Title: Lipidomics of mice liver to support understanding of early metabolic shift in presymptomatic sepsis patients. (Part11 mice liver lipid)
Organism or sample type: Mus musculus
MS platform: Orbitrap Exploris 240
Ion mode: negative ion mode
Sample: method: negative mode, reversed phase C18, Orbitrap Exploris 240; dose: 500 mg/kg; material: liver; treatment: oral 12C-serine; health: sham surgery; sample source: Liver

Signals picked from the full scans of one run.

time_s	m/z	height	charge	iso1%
80	1035.662	3.3e5	1	57
80	297.047	3.2e5	1	18
80	676.305	2.9e5	1	34
80	521.991	2.4e5	1	29
80	373.045	2.3e5	-	-
80	800.246	2.3e5	1	46
80	563.069	2.0e5	1	39
80	532.019	1.9e5	1	38
80	656.299	1.9e5	1	27
80	868.233	1.9e5	1	46
80	557.321	1.8e5	1	28
80	654.312	1.6e5	1	53
80	754.247	1.4e5	-	-
80	660.258	1.4e5	-	-
80	598.289	1.4e5	-	-
80	624.292	1.2e5	-	-
80	728.246	1.1e5	-	-
80	465.247	1.1e5	-	-
80	1165.620	1.1e5	-	-
80	208.977	1.1e5	-	-
80	744.229	9.6e4	-	-
80	685.255	8.9e4	-	-
80	688.261	8.1e4	-	-
80	724.288	7.8e4	-	-
80	682.260	7.5e4	-	-
80	690.258	7.1e4	-	-
80	300.013	7.0e4	-	-
80	936.219	7.0e4	-	-
80	744.293	6.9e4	-	-
81	806.262	2.3e5	1	36
81	254.957	2.0e5	-	-
81	676.246	1.4e5	-	-
81	822.233	1.1e5	-	-
81	1103.651	1.0e5	1	54
81	874.249	8.4e4	-	-
81	884.204	6.8e4	-	-
81	528.309	1.1e5	1	28
81	203.978	7.0e4	-	-
81	666.275	7.0e4	-	-
83	447.064	7.3e4	-	-
84	520.266	4.3e5	1	26
84	650.223	2.2e5	-	-
84	568.247	1.8e5	-	-
84	619.016	1.8e5	1	47
84	666.190	1.3e5	-	-
84	588.253	1.1e5	-	-
84	591.137	1.0e5	-	-
84	703.349	1.0e5	-	-
84	634.001	8.4e4	-	-
84	641.377	7.8e4	-	-
84	550.245	7.4e4	-	-
84	832.278	6.9e4	-	-
84	947.609	6.7e4	-	-
85	589.976	4.3e5	1	39
85	645.992	4.0e5	1	52
85	549.090	3.8e5	1	33
85	645.073	3.7e5	1	58
85	593.096	3.2e5	1	37
85	203.087	3.0e5	-	-
85	497.092	2.9e5	1	36
85	1012.128	2.8e5	1	83
85	373.045	2.5e5	-	-
85	608.987	2.4e5	1	41
85	592.361	2.3e5	1	29
85	656.021	2.1e5	1	55
85	224.027	1.7e5	-	-
85	594.014	1.6e5	1	44
85	733.046	1.6e5	1	50
85	620.094	1.5e5	-	-
85	669.115	1.3e5	-	-
85	635.001	1.2e5	-	-
85	621.957	1.2e5	1	56
85	203.074	1.2e5	-	-
85	240.059	1.2e5	-	-
85	583.985	1.1e5	-	-
85	556.318	1.0e5	-	-
85	225.025	1.0e5	-	-
85	553.085	8.9e4	-	-
85	592.100	7.8e4	-	-
85	567.056	7.8e4	-	-
85	241.056	7.3e4	-	-
85	633.000	7.2e4	-	-
85	616.095	7.0e4	-	-
85	201.071	1.1e5	-	-
85	544.038	9.6e4	-	-
85	611.985	6.9e4	-	-
86	590.066	1.4e5	1	48
88	485.338	2.3e5	1	36
89	608.252	3.1e5	1	26
89	546.281	2.8e5	1	31
89	676.239	1.3e5	1	34
89	594.263	1.3e5	1	23
89	678.978	1.1e5	-	-
89	614.269	8.3e4	-	-
89	524.299	7.8e4	-	-
89	692.205	8.9e4	-	-
89	744.226	7.1e4	-	-
90	426.103	2.9e5	1	18
90	462.080	1.5e5	-	-
90	464.077	1.4e5	-	-
90	417.207	1.3e5	1	18
91	563.033	2.2e5	1	40
91	257.819	9.0e4	-	-
91	637.051	7.9e4	1	48
95	554.346	1.8e5	1	24
95	504.310	7.1e4	1	26
96	436.283	9.7e4	1	25
98	219.175	1.7e5	1	14
100	683.057	1.5e5	1	43
100	466.294	1.1e5	1	26
101	305.917	8.3e4	-	-
103	586.820	6.9e4	-	-
108	205.840	1.7e5	-	-
108	207.837	1.6e5	-	-
108	445.079	1.5e5	1	35
108	215.868	1.1e5	-	-
108	491.998	9.7e4	-	-
108	481.970	6.8e4	-	-
108	209.834	7.4e4	-	-
109	563.069	9.1e4	1	46
109	232.764	8.7e4	-	-
112	255.822	1.0e5	-	-
113	219.845	3.3e5	-	-
114	558.333	2.0e5	1	36
114	704.336	1.9e5	1	32
114	508.340	1.8e5	-	-
114	828.277	1.3e5	-	-
114	626.321	8.7e4	1	44
114	203.082	7.9e4	-	-
114	502.138	7.9e4	-	-
114	652.323	7.5e4	-	-
114	274.960	7.3e4	-	-
114	203.978	6.7e4	-	-
114	766.307	2.7e5	1	39
114	620.324	1.7e5	1	34
114	834.293	1.4e5	1	30
114	684.330	1.1e5	1	38
114	896.265	1.1e5	1	29
114	1091.726	8.8e4	1	55
114	585.352	8.7e4	-	-
114	704.276	8.2e4	-	-
114	688.289	8.1e4	-	-
114	682.342	7.6e4	-	-
114	756.278	7.3e4	-	-
116	221.842	2.3e5	-	-
116	217.866	7.3e4	-	-
118	577.084	1.9e5	-	-
118	637.052	1.0e5	-	-
118	491.204	8.4e4	-	-
118	594.377	2.8e5	-	-
118	638.053	7.0e4	-	-
119	658.003	1.4e5	-	-
119	690.115	1.1e5	-	-
119	700.804	9.6e4	-	-
119	666.118	9.2e4	-	-
119	227.492	7.3e4	-	-
120	1162.163	4.4e5	1	78
120	1124.188	4.2e5	-	-
120	1160.163	3.5e5	1	103
120	678.255	3.4e5	1	35
120	683.005	3.3e5	1	57
120	722.009	3.2e5	1	49
120	721.012	2.9e5	-	-
120	667.115	2.8e5	1	69
120	697.973	2.8e5	1	39
120	664.083	2.7e5	-	-
120	201.071	2.5e5	-	-
120	297.047	2.5e5	-	-
120	695.977	2.4e5	1	48
120	668.033	2.0e5	1	30
120	743.133	1.9e5	1	36
120	694.113	1.9e5	-	-
120	561.132	1.6e5	-	-
120	627.104	1.5e5	-	-
120	693.034	1.5e5	1	61
120	807.065	1.3e5	-	-
120	707.018	1.1e5	-	-
120	808.211	1.1e5	-	-
120	711.019	9.5e4	-	-
120	706.018	9.4e4	-	-
120	665.155	9.3e4	-	-
120	732.038	9.0e4	-	-
120	644.790	7.3e4	-	-
120	720.011	3.9e5	-	-
120	241.057	3.7e5	-	-
120	224.027	3.2e5	-	-
120	596.278	2.0e5	-	-
120	203.074	1.9e5	-	-
120	225.025	1.9e5	-	-
120	616.284	1.8e5	-	-
120	730.039	1.3e5	-	-
120	746.239	1.3e5	-	-
120	665.061	1.3e5	-	-
120	600.260	1.2e5	-	-
120	961.625	1.2e5	-	-
120	693.135	1.1e5	-	-
120	607.137	1.1e5	-	-
120	762.208	1.1e5	-	-
120	308.935	8.3e4	-	-
120	681.024	7.7e4	-	-
